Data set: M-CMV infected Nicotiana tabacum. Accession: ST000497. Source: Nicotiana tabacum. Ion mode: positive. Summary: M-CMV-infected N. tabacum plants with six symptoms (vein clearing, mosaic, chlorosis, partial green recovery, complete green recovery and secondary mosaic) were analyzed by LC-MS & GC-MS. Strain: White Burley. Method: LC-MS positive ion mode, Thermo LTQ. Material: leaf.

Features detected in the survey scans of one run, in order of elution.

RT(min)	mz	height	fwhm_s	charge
5.49	245.4	1.5e4	2	-
5.49	769.8	1.1e4	5	-
5.49	999.6	9.2e3	4	-
5.50	901.6	3.2e4	3	-
5.50	775.8	2.6e4	6	1
5.50	611.7	2.1e4	4	-
5.50	815.7	1.9e4	6	-
5.50	618.7	1.6e4	6	-
5.50	642.4	1.6e4	3	-
5.50	777.7	1.5e4	5	-
5.50	784.8	1.4e4	10	-
5.50	850.4	1.4e4	3	-
5.50	614.6	1.3e4	3	-
5.50	314.3	1.3e4	6	-
5.50	842.2	1.0e4	2	-
5.50	825.4	9.0e3	6	-
5.51	612.4	3.9e4	6	1
5.51	542.6	2.6e4	2	1
5.51	747.9	1.3e4	4	1
5.51	741.7	1.2e4	3	-
5.51	830.9	9.8e3	4	-
5.51	856.5	8.8e3	8	-
5.51	905.8	3.9e4	6	1
5.51	615.8	3.1e4	3	1
5.51	745.7	2.9e4	3	1
5.51	867.2	2.4e4	4	1
5.51	393.4	2.1e4	3	-
5.51	877.1	1.6e4	6	-
5.51	791.9	1.5e4	11	-
5.51	949.7	1.4e4	2	-
5.51	859.7	1.4e4	3	1
5.51	807.9	1.2e4	3	-
5.51	740.6	1.1e4	4	-
5.51	754.7	8.8e3	7	-
5.52	384.4	4.5e4	1	-
5.52	659.6	4.0e4	2	1
5.52	905.9	3.6e4	4	-
5.52	553.9	3.6e4	3	-
5.52	583.5	2.4e4	1	-
5.52	656.4	2.2e4	2	1
5.52	617.7	2.2e4	4	-
5.52	385.4	2.2e4	2	1
5.52	837.6	1.9e4	3	-
5.52	840.6	1.6e4	4	-
5.52	864.8	1.5e4	4	-
5.52	565.7	1.4e4	3	-
5.52	945.0	1.2e4	3	-
5.52	919.6	1.2e4	11	-
5.52	647.6	1.2e4	4	-
5.52	426.4	1.2e4	6	-
5.52	431.4	1.1e4	4	-
5.52	683.8	1.1e4	3	-
5.52	709.8	1.1e4	2	-
5.53	601.5	3.7e4	4	-
5.53	539.7	3.5e4	2	-
5.53	323.4	3.1e4	7	-
5.53	328.3	2.4e4	3	-
5.53	677.1	2.2e4	2	-
5.53	652.2	1.8e4	3	-
5.53	586.4	1.8e4	7	-
5.53	916.4	1.6e4	5	-
5.53	587.4	1.2e4	8	-
5.53	634.8	1.2e4	4	-
5.53	771.7	1.2e4	5	-
5.53	982.3	1.2e4	5	-
5.53	672.7	1.1e4	3	-
5.53	606.8	9.8e3	4	-
5.53	896.5	9.4e3	8	-
5.53	627.7	9.3e3	5	-
5.53	259.3	9.0e3	9	-
5.54	848.7	3.7e4	5	1
5.54	691.8	3.3e4	4	1
5.54	672.0	2.8e4	2	-
5.54	290.4	2.7e4	2	-
5.54	370.3	2.3e4	4	-
5.54	315.6	2.2e4	5	-
5.54	375.3	2.1e4	4	-
5.54	599.7	1.9e4	5	-
5.54	326.3	1.8e4	4	-
5.54	502.6	1.3e4	3	-
5.54	458.4	9.6e3	3	-
5.54	929.2	8.9e3	7	-
5.54	729.4	8.8e3	3	-
5.54	718.5	2.3e4	3	1
5.54	960.0	1.7e4	3	-
5.54	922.6	1.5e4	4	-
5.54	376.4	1.5e4	4	-
5.54	856.8	1.1e4	11	-
5.54	369.5	9.5e3	7	-
5.54	636.0	9.4e3	4	-
5.54	689.7	8.6e3	2	-
5.55	847.8	2.6e4	6	-
5.55	959.5	2.3e4	7	-
5.55	882.7	2.3e4	15	-
5.55	536.2	1.5e4	4	-
5.55	602.4	1.3e4	4	-
5.55	836.3	1.2e4	4	-
5.55	579.0	1.1e4	7	-
5.55	423.4	1.0e4	7	-
5.55	665.5	8.9e3	5	-
5.56	610.5	1.4e4	8	-
5.56	172.2	9.2e3	6	-
5.56	677.6	3.2e4	2	-
5.56	703.7	2.5e4	5	1
5.56	698.3	1.5e4	3	-
5.56	798.0	1.4e4	3	-
5.56	352.4	1.4e4	7	-
5.56	754.4	1.3e4	7	-
5.56	267.3	1.1e4	7	-
5.56	286.3	1.1e4	7	-
5.56	374.6	9.8e3	2	-
5.56	946.9	8.8e3	6	-
5.57	958.4	4.9e4	5	-
5.57	716.0	4.6e4	3	-
5.57	920.1	1.9e4	7	-
5.57	883.8	1.9e4	8	-
5.57	122.3	1.8e4	6	-
5.57	901.9	1.7e4	3	-
5.57	850.7	1.6e4	6	-
5.57	626.5	1.5e4	9	-
5.57	812.6	1.5e4	3	-
5.57	918.3	1.4e4	6	-
5.57	961.2	1.2e4	3	-
5.57	914.6	1.2e4	3	-
5.57	580.6	1.1e4	3	-
5.57	857.8	9.9e3	6	-
5.57	430.7	9.6e3	5	-
5.57	237.3	9.1e3	3	-
5.58	907.0	4.2e4	11	-
5.58	924.8	2.1e4	7	1
5.58	835.0	1.8e4	11	-
5.58	341.5	1.6e4	3	-
5.58	626.2	1.5e4	5	-
5.58	604.7	1.3e4	6	-
5.58	611.5	1.3e4	3	-
5.58	605.8	1.1e4	3	-
5.58	627.2	1.1e4	3	-
5.58	892.0	1.0e4	8	-
5.58	774.9	9.1e3	4	-
5.58	152.1	8.6e3	16	-
5.59	601.5	4.2e4	2	-
5.59	719.7	2.9e4	2	-
5.59	600.6	2.8e4	2	-
5.59	319.5	2.5e4	2	-
5.59	324.5	1.9e4	4	-
5.59	422.2	1.4e4	5	-
5.59	835.6	1.3e4	6	-
5.59	624.7	1.2e4	2	-
5.59	936.6	9.8e3	2	-
5.59	362.6	9.3e3	7	-
5.59	299.3	3.4e4	4	-
5.59	738.8	2.6e4	4	1
5.59	879.7	2.3e4	10	-
5.59	861.8	1.9e4	9	-
5.59	802.8	1.8e4	3	-
5.59	844.5	1.7e4	4	-
5.59	917.6	1.5e4	8	1
5.59	788.9	1.3e4	5	-
5.59	939.9	1.3e4	10	-
5.59	343.4	1.2e4	7	-
5.59	852.9	1.1e4	10	-
5.60	843.8	4.0e4	3	1
5.60	329.5	3.6e4	2	-
5.60	799.1	3.0e4	3	-
5.60	294.9	2.3e4	5	-
5.60	845.8	2.1e4	4	1
5.60	606.6	1.5e4	3	-
5.60	558.4	1.3e4	6	-
5.60	913.9	1.1e4	6	-
5.60	853.9	1.1e4	7	-
5.60	590.8	1.0e4	3	-
5.60	739.8	9.7e3	5	-
5.60	980.1	9.4e3	13	-
5.60	296.2	9.3e3	9	-
5.60	763.9	8.6e3	21	-
5.61	337.4	3.5e4	2	-
5.61	882.4	2.5e4	4	-
5.61	822.0	2.5e4	6	-
5.61	494.0	2.2e4	4	-
5.61	315.3	1.7e4	3	-
5.61	338.4	1.6e4	2	-
5.61	515.7	1.2e4	4	-
5.61	948.6	1.1e4	7	-
5.61	956.8	8.6e3	12	-
5.62	628.0	4.7e4	2	-
5.62	291.1	4.3e4	3	-
5.62	760.4	4.0e4	2	-
5.62	629.0	3.8e4	2	-
5.62	584.4	3.6e4	5	1
5.62	512.6	1.8e4	2	1
5.62	860.5	1.5e4	2	-
5.62	943.9	1.4e4	5	-
5.62	828.7	1.3e4	5	-
5.62	769.8	1.1e4	4	-
5.62	954.8	1.1e4	3	-
5.62	557.9	1.0e4	5	-
5.62	810.0	1.0e4	4	-
5.62	498.9	9.4e3	6	-
5.62	856.0	9.2e3	7	-
5.62	950.7	9.1e3	7	-
